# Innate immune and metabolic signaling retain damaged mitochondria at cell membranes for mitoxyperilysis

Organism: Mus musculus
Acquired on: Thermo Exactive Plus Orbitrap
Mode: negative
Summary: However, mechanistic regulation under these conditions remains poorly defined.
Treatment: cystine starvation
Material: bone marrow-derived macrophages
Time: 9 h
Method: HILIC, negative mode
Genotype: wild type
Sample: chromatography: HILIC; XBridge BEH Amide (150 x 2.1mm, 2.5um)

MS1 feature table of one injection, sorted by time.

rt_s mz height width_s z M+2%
147 181.0540 1.8e5 13 1 -
147 168.9813 1.3e5 18 - -
147 274.1247 1.1e5 15 2 -
147 133.9917 3.9e4 25 - -
147 493.2626 3.6e4 10 - -
147 218.9912 3.4e4 20 - -
149 152.9863 8.8e4 57 - -
149 96.9600 7.6e4 25 - -
149 239.0958 7.4e4 13 - -
149 230.0126 5.1e4 30 - -
149 166.0222 4.8e4 15 - -
149 119.9760 4.4e4 18 - -
149 250.0752 3.7e4 13 - -
149 100.9335 3.4e4 20 - -
149 305.0817 3.3e4 10 - -
152 167.0382 6.2e4 15 - -
152 481.2990 6.1e4 13 1 -
152 199.0280 4.1e4 13 - -
152 353.2154 3.6e4 18 1 -
154 242.0128 3.1e5 15 1 -
154 196.0107 1.9e5 15 - -
154 273.1338 8.3e4 25 1 -
154 483.1692 3.8e4 10 1 -
154 281.1426 3.8e4 28 - -
157 236.0961 5.0e5 13 1 -
157 84.9510 3.6e5 23 - -
157 153.0226 3.6e4 23 - -
159 251.0956 1.7e5 28 1 4
159 259.1111 7.0e4 28 2 -
159 154.0510 4.2e4 18 - -
159 183.0117 3.5e4 15 - -
162 222.0771 1.9e5 10 - -
162 188.9863 1.8e5 20 1 -
162 255.0696 3.3e4 10 - -
164 139.0071 4.4e5 20 1 4
164 197.0489 1.7e5 18 1 5
164 157.1234 8.0e4 58 - -
164 181.9918 6.7e4 20 - -
164 397.2053 4.5e4 15 - -
164 216.0545 3.5e4 55 - -
164 143.1077 3.3e4 55 - -
164 101.0244 3.3e4 58 - -
164 241.0538 3.2e4 13 - -
167 213.0324 3.2e5 18 1 28
169 149.9446 3.4e4 85 - -
172 473.2824 2.9e5 13 1 5
172 141.0169 1.1e5 58 - -
172 183.0332 7.8e4 32 1 -
172 112.9991 3.6e4 13 - -
172 155.0016 3.2e4 10 - -
174 315.1365 1.9e5 13 - -
174 283.2640 1.7e5 60 - -
177 124.9914 1.4e5 23 - -
177 146.9660 1.2e5 28 - -
177 85.0293 1.1e5 60 - -
177 197.0124 5.4e4 27 - -
177 171.1390 4.6e4 58 1 -
180 277.1442 1.2e5 10 - -
180 204.9730 1.0e5 12 - -
180 147.9465 7.3e4 47 - -
182 207.0121 1.4e5 15 1 -
182 244.1011 6.6e4 12 - -
187 307.0383 3.4e4 17 - -
187 250.0609 3.2e4 20 - -
189 250.0635 9.5e4 15 1 -
189 637.1856 7.1e4 15 1 -
189 161.0243 6.8e4 17 - -
189 60.0167 6.1e4 72 - -
189 61.0175 4.3e4 20 - -
189 187.0395 4.1e4 15 - -
189 99.9258 3.7e4 20 - -
189 76.9009 3.7e4 15 - -
189 311.0918 3.5e4 15 - -
192 213.0438 2.2e5 32 1 -
192 168.9893 1.6e5 331 - -
192 199.0069 9.7e4 47 - -
192 306.0894 8.7e4 12 - -
192 111.9751 7.6e4 25 - -
192 126.9050 6.7e4 17 - -
192 227.9970 4.4e4 32 - -
192 263.0706 3.8e4 15 - -
192 136.8631 3.6e4 37 - -
192 137.9667 3.2e4 157 - -
194 392.0750 1.0e5 17 1 -
194 166.0145 6.4e4 10 - -
194 180.0337 5.8e4 17 - -
194 465.3041 4.0e4 17 1 -
197 357.1012 1.1e5 17 1 -
199 115.0036 5.2e4 50 - -
199 249.1493 4.7e4 22 - -
199 204.3755 3.6e4 20 - -
202 61.9932 3.4e4 10 - -
209 215.0512 8.9e4 30 - -
209 195.9532 7.6e4 30 - -
209 339.1997 5.5e4 22 1 -
209 233.0276 5.4e4 27 1 -
212 129.0193 1.5e5 42 - -
212 141.0169 4.1e4 32 - -
214 146.9660 9.9e5 64 - -
214 297.1527 3.1e4 35 1 -
217 297.0470 6.4e5 7 - -
217 223.0282 5.0e5 10 1 7
217 298.0465 9.9e4 10 - -
217 325.1840 9.6e4 27 1 3
217 299.0438 5.9e4 10 - -
217 224.0277 5.5e4 10 - -
217 313.0782 4.6e4 10 - -
217 160.8679 3.9e4 74 - -
219 311.1683 8.4e4 30 1 7
219 301.1658 5.2e4 7 - -
219 62.0004 3.5e4 12 - -
222 239.0594 1.1e5 15 1 12
222 648.3255 8.5e4 7 1 -
222 61.9748 4.0e4 10 - -
224 141.9237 1.5e5 172 - -
224 61.9824 4.3e4 17 - -
227 165.0408 3.2e5 10 - -
227 62.0007 4.5e4 12 - -
229 161.9136 2.2e5 62 - -
229 416.0218 1.4e5 10 - -
229 149.9050 5.0e4 62 - -
229 62.0002 3.8e4 10 - -
232 211.1339 7.7e5 7 1 -
232 313.0782 1.5e5 10 - -
232 61.9749 5.5e4 12 - -
232 91.0219 4.0e4 17 - -
232 167.1440 4.0e4 7 - -
232 156.0302 3.7e4 20 - -
234 62.0011 4.3e4 27 - -
237 134.8946 7.3e4 72 - -
237 61.9826 4.5e4 22 - -
239 62.0004 4.4e4 12 - -
239 61.9924 3.1e4 30 - -
242 239.0595 7.8e5 10 1 8
242 223.0282 4.2e5 10 1 7
242 240.0591 9.5e4 10 - -
242 61.9827 6.0e4 17 - -
242 224.0277 5.3e4 10 - -
242 275.0360 4.5e4 10 - -
244 239.1287 8.2e5 7 1 -
244 62.0006 5.9e4 20 - -
244 169.0869 5.0e4 10 - -
246 437.2403 2.5e5 7 - -
246 195.1389 2.1e5 10 1 -
246 61.9749 6.0e4 10 - -
246 134.8648 5.9e4 119 - -
246 337.1426 3.5e4 10 - -
249 62.9920 7.3e4 42 - -
249 301.1658 7.3e4 10 - -
249 361.1870 3.7e4 10 - -
251 193.0868 1.5e5 10 - -
251 61.9749 7.6e4 20 - -
254 62.0011 6.5e4 15 - -
256 126.9956 4.7e5 10 - -
259 180.0335 2.7e5 20 1 4
259 209.9898 1.3e5 25 - -
259 320.1349 8.2e4 10 - -
259 62.0006 7.7e4 20 - -
259 185.8897 4.8e4 49 - -
259 134.8661 3.7e4 119 - -
259 221.8744 3.4e4 20 - -
259 191.1077 3.4e4 12 - -
259 212.9087 3.3e4 25 - -
261 317.1353 5.4e5 10 - -
261 61.9824 1.2e5 15 - -
261 61.9949 4.1e4 27 - -
264 281.0591 2.1e5 12 2 -
264 150.9209 9.0e4 40 - -
264 61.9804 4.1e4 12 - -
264 61.9977 3.7e4 20 - -
264 231.9432 3.1e4 10 - -
266 62.9848 4.1e5 57 - -
266 132.8678 1.2e5 127 - -
266 153.9815 1.1e5 20 - -
266 152.9191 5.0e4 37 - -
266 290.0826 4.5e4 10 - -
269 165.0227 4.8e5 10 1 -
269 256.0283 4.4e5 7 - -
269 61.9929 1.4e5 25 - -
269 216.0696 1.3e5 10 - -
269 61.9786 3.4e4 15 - -
269 199.0435 3.3e4 10 - -
271 263.0227 3.8e5 10 - -
271 185.0277 3.6e5 10 - -
271 156.9965 3.1e5 8 - -
271 155.0020 2.8e5 10 - -
271 79.9569 7.6e4 13 - -
271 413.2001 4.9e4 15 - -
271 61.9749 3.6e4 17 - -
274 241.2172 1.8e5 13 1 -
274 225.0619 1.2e5 13 - -
274 151.0070 1.1e5 10 - -
274 151.0401 1.1e5 13 - -
274 199.0167 1.1e5 15 1 32
274 124.9715 6.4e4 13 - -
274 132.9697 5.7e4 10 - -
274 181.0176 4.7e4 10 - -
274 169.0506 3.7e4 15 - -
274 189.0919 3.3e4 10 - -
274 225.1859 3.1e4 13 - -
